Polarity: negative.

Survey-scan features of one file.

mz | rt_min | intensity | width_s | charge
451.062 | 1.97 | 9.3e2 | 7 | -
386.062 | 1.97 | 2.0e2 | 4 | -
505.980 | 1.97 | 1.6e2 | 6 | -
959.040 | 1.97 | 1.1e2 | 3 | -
958.046 | 1.97 | 5.3e1 | 3 | -
161.893 | 1.97 | 3.9e1 | 35 | -
143.899 | 1.97 | 2.3e1 | 30 | -
160.891 | 2.08 | 5.0e1 | 5 | -
250.946 | 2.08 | 2.9e1 | 10 | -
250.943 | 2.09 | 3.8e1 | 14 | -
122.974 | 2.13 | 2.1e1 | 10 | -
305.788 | 2.19 | 1.6e1 | 15 | -
160.893 | 2.21 | 5.4e1 | 13 | -
140.898 | 2.21 | 1.7e1 | 21 | -
161.894 | 2.25 | 3.5e1 | 26 | -
301.093 | 2.28 | 1.6e1 | 6 | -
465.076 | 2.36 | 2.1e2 | 3 | -
146.899 | 2.38 | 2.7e1 | 38 | -
158.892 | 2.42 | 2.9e1 | 26 | -
137.009 | 2.45 | 1.6e1 | 7 | -
144.895 | 2.50 | 2.2e1 | 38 | -
158.895 | 2.52 | 3.0e1 | 11 | -
164.894 | 2.53 | 4.3e1 | 27 | -
477.028 | 2.57 | 1.3e2 | 7 | -
143.896 | 2.60 | 2.0e1 | 5 | -
158.891 | 2.65 | 3.8e1 | 27 | -
144.900 | 2.70 | 2.2e1 | 7 | -
611.144 | 2.72 | 1.6e1 | 18 | -
247.939 | 2.76 | 1.7e1 | 17 | -
164.895 | 2.79 | 3.9e1 | 13 | -
122.972 | 2.81 | 2.6e1 | 9 | -
246.937 | 2.81 | 2.2e1 | 24 | -
248.937 | 2.84 | 3.0e1 | 30 | -
158.893 | 2.86 | 4.2e1 | 107 | -
250.942 | 2.91 | 2.9e1 | 37 | -
143.900 | 2.98 | 1.8e1 | 26 | -
142.894 | 2.98 | 1.7e1 | 15 | -
144.895 | 2.99 | 1.9e1 | 19 | -
306.779 | 2.99 | 1.6e1 | 9 | -
306.076 | 3.03 | 1.4e2 | 3 | -
302.786 | 3.03 | 2.0e1 | 8 | -
304.785 | 3.08 | 2.3e1 | 19 | -
436.041 | 3.10 | 3.0e2 | 5 | -
422.045 | 3.10 | 2.5e2 | 3 | -
122.970 | 3.10 | 3.0e1 | 79 | -
784.151 | 3.20 | 1.9e1 | 8 | -
248.941 | 3.32 | 2.5e1 | 15 | -
494.106 | 3.35 | 3.5e3 | 3 | 1
428.106 | 3.35 | 4.6e2 | 3 | -
618.982 | 3.35 | 1.6e2 | 3 | -
122.970 | 3.35 | 4.5e1 | 8 | -
448.058 | 3.37 | 1.4e3 | 3 | -
449.054 | 3.37 | 1.1e3 | 3 | -
452.053 | 3.38 | 4.6e1 | 6 | -
285.060 | 3.40 | 2.2e2 | 3 | -
246.937 | 3.40 | 2.3e1 | 10 | -
162.893 | 3.42 | 7.6e1 | 462 | -
160.892 | 3.47 | 5.1e1 | 234 | -
669.166 | 3.47 | 2.4e1 | 5 | -
161.892 | 3.49 | 3.6e1 | 93 | -
250.945 | 3.49 | 2.6e1 | 34 | -
144.899 | 3.49 | 2.4e1 | 11 | -
178.845 | 3.49 | 1.7e1 | 5 | -
302.783 | 3.50 | 1.6e1 | 6 | -
755.204 | 3.54 | 5.6e2 | 5 | -
248.944 | 3.57 | 2.2e1 | 7 | -
143.899 | 3.57 | 1.9e1 | 35 | -
161.895 | 3.59 | 3.1e1 | 10 | -
164.895 | 3.61 | 4.3e1 | 42 | -
160.894 | 3.61 | 4.2e1 | 8 | -
159.894 | 3.66 | 4.7e1 | 181 | -
306.783 | 3.69 | 1.7e1 | 9 | -
140.902 | 3.69 | 1.6e1 | 21 | -
739.212 | 3.72 | 7.4e3 | 4 | 1
841.135 | 3.72 | 2.7e2 | 4 | -
648.165 | 3.78 | 8.4e1 | 5 | 2
1342.349 | 3.79 | 7.2e1 | 5 | -
551.180 | 3.79 | 6.6e1 | 4 | -
385.112 | 3.81 | 9.0e2 | 3 | -
248.940 | 3.84 | 2.4e1 | 11 | -
477.056 | 3.89 | 3.3e3 | 3 | -
479.064 | 3.89 | 7.1e2 | 3 | -
873.164 | 3.89 | 6.8e2 | 3 | -
509.056 | 3.89 | 2.2e2 | 4 | -
875.170 | 3.89 | 2.0e2 | 3 | -
481.059 | 3.91 | 2.4e2 | 4 | -
164.892 | 3.91 | 3.3e1 | 13 | -
390.127 | 3.93 | 4.3e1 | 8 | -
248.944 | 3.93 | 2.3e1 | 7 | -
385.113 | 3.95 | 3.9e2 | 5 | -
681.246 | 3.96 | 1.2e2 | 5 | -
737.143 | 3.96 | 1.8e1 | 3 | -
250.942 | 4.03 | 2.1e1 | 23 | -
144.892 | 4.05 | 2.6e1 | 9 | -
304.789 | 4.05 | 2.2e1 | 17 | -
551.180 | 4.10 | 8.6e1 | 10 | 1
1341.340 | 4.13 | 4.5e2 | 4 | 1
825.244 | 4.13 | 4.2e2 | 4 | 1
648.164 | 4.13 | 2.4e2 | 4 | 2
1359.363 | 4.13 | 1.0e2 | 3 | -
1397.258 | 4.13 | 4.5e1 | 3 | -
676.122 | 4.13 | 3.4e1 | 7 | -
567.136 | 4.13 | 3.2e1 | 4 | -
1399.259 | 4.13 | 2.7e1 | 4 | -
712.105 | 4.13 | 1.6e1 | 5 | -
657.672 | 4.15 | 4.0e1 | 5 | 2
161.893 | 4.17 | 3.6e1 | 42 | -
156.895 | 4.17 | 3.4e1 | 10 | -
248.938 | 4.17 | 2.5e1 | 14 | -
143.900 | 4.17 | 1.8e1 | 28 | -
302.788 | 4.22 | 1.6e1 | 11 | -
737.046 | 4.23 | 5.5e1 | 3 | -
733.045 | 4.23 | 3.1e1 | 8 | -
593.151 | 4.25 | 2.0e3 | 4 | 1
402.090 | 4.25 | 5.3e2 | 3 | 1
739.048 | 4.25 | 5.8e1 | 3 | -
246.937 | 4.27 | 2.2e1 | 16 | -
1359.339 | 4.29 | 1.2e2 | 8 | -
156.897 | 4.29 | 2.9e1 | 10 | -
116.929 | 4.29 | 2.1e1 | 11 | -
137.007 | 4.29 | 1.7e1 | 8 | -
1359.349 | 4.30 | 5.2e1 | 5 | -
825.246 | 4.34 | 4.9e2 | 5 | 1
477.062 | 4.49 | 1.6e3 | 3 | 1
447.052 | 4.49 | 3.1e2 | 3 | -
156.895 | 4.52 | 4.1e1 | 67 | -
1179.283 | 4.52 | 3.2e1 | 5 | -
122.970 | 4.56 | 3.3e1 | 15 | -
727.070 | 4.57 | 4.5e1 | 7 | -
577.156 | 4.59 | 8.9e3 | 4 | 1
723.051 | 4.59 | 2.2e2 | 5 | -
676.080 | 4.59 | 1.2e2 | 8 | -
680.087 | 4.59 | 1.2e2 | 5 | -
722.049 | 4.59 | 1.1e2 | 3 | -
726.081 | 4.59 | 6.5e1 | 3 | -
431.101 | 4.59 | 6.0e1 | 3 | -
719.046 | 4.61 | 4.7e1 | 5 | -
143.900 | 4.61 | 2.1e1 | 30 | -
246.939 | 4.64 | 2.3e1 | 7 | -
142.897 | 4.74 | 1.6e1 | 6 | -
533.166 | 4.76 | 5.3e1 | 6 | -
146.899 | 4.76 | 3.2e1 | 124 | -
717.276 | 4.76 | 1.9e1 | 7 | -
389.125 | 4.78 | 2.5e2 | 7 | 1
584.643 | 4.80 | 1.9e1 | 6 | -
250.941 | 4.80 | 1.8e1 | 7 | -
1375.347 | 4.81 | 9.3e1 | 6 | -
158.894 | 4.81 | 3.3e1 | 23 | -
505.134 | 4.85 | 7.7e1 | 7 | -
193.051 | 4.85 | 4.8e1 | 10 | -
122.970 | 4.85 | 3.8e1 | 46 | -
735.071 | 4.86 | 1.5e3 | 3 | 1
732.063 | 4.86 | 6.9e2 | 7 | -
733.068 | 4.86 | 5.9e2 | 4 | 1
224.067 | 4.86 | 5.0e2 | 3 | -
677.138 | 4.86 | 4.9e2 | 4 | 1
807.033 | 4.86 | 3.0e2 | 6 | -
805.033 | 4.86 | 2.5e2 | 7 | 1
728.070 | 4.86 | 2.4e2 | 7 | -
1075.150 | 4.86 | 2.3e2 | 5 | -
679.152 | 4.86 | 2.3e2 | 4 | -
164.047 | 4.86 | 2.0e2 | 8 | -
804.032 | 4.86 | 1.9e2 | 3 | -
340.076 | 4.86 | 1.3e2 | 3 | -
809.038 | 4.86 | 1.3e2 | 5 | -
1077.155 | 4.86 | 1.2e2 | 5 | -
1133.064 | 4.86 | 1.2e2 | 5 | 1
208.037 | 4.86 | 1.0e2 | 8 | -
484.967 | 4.86 | 9.2e1 | 7 | -
115.004 | 4.86 | 8.1e1 | 4 | -
1128.063 | 4.86 | 7.8e1 | 7 | -
179.070 | 4.86 | 7.1e1 | 3 | -
802.036 | 4.86 | 6.3e1 | 6 | -
397.012 | 4.86 | 5.4e1 | 5 | -
517.140 | 4.86 | 3.9e1 | 5 | -
486.968 | 4.86 | 3.6e1 | 7 | -
430.967 | 4.86 | 2.5e1 | 4 | -
178.842 | 4.86 | 2.4e1 | 10 | -
719.046 | 4.86 | 2.2e1 | 7 | 1
739.071 | 4.88 | 1.5e2 | 8 | -
440.996 | 4.88 | 1.1e2 | 7 | -
483.987 | 4.88 | 1.1e2 | 5 | -
649.177 | 4.88 | 7.8e1 | 8 | -
1132.066 | 4.88 | 7.7e1 | 7 | -
427.103 | 4.88 | 7.7e1 | 6 | -
803.037 | 4.88 | 7.6e1 | 7 | -
834.997 | 4.88 | 6.1e1 | 3 | -
421.998 | 4.88 | 5.6e1 | 7 | -
149.025 | 4.88 | 4.8e1 | 5 | -
190.890 | 4.88 | 2.9e1 | 6 | -
250.947 | 4.88 | 2.4e1 | 8 | -
737.852 | 4.88 | 2.3e1 | 4 | -
338.060 | 4.88 | 1.9e1 | 5 | -
178.847 | 4.90 | 2.3e1 | 9 | -
735.073 | 4.95 | 7.5e2 | 4 | -
133.012 | 4.95 | 4.4e2 | 6 | -
619.066 | 4.95 | 1.1e2 | 7 | -
115.004 | 4.95 | 1.1e2 | 4 | -
1131.078 | 4.95 | 1.1e2 | 3 | -
179.071 | 4.95 | 9.1e1 | 4 | -
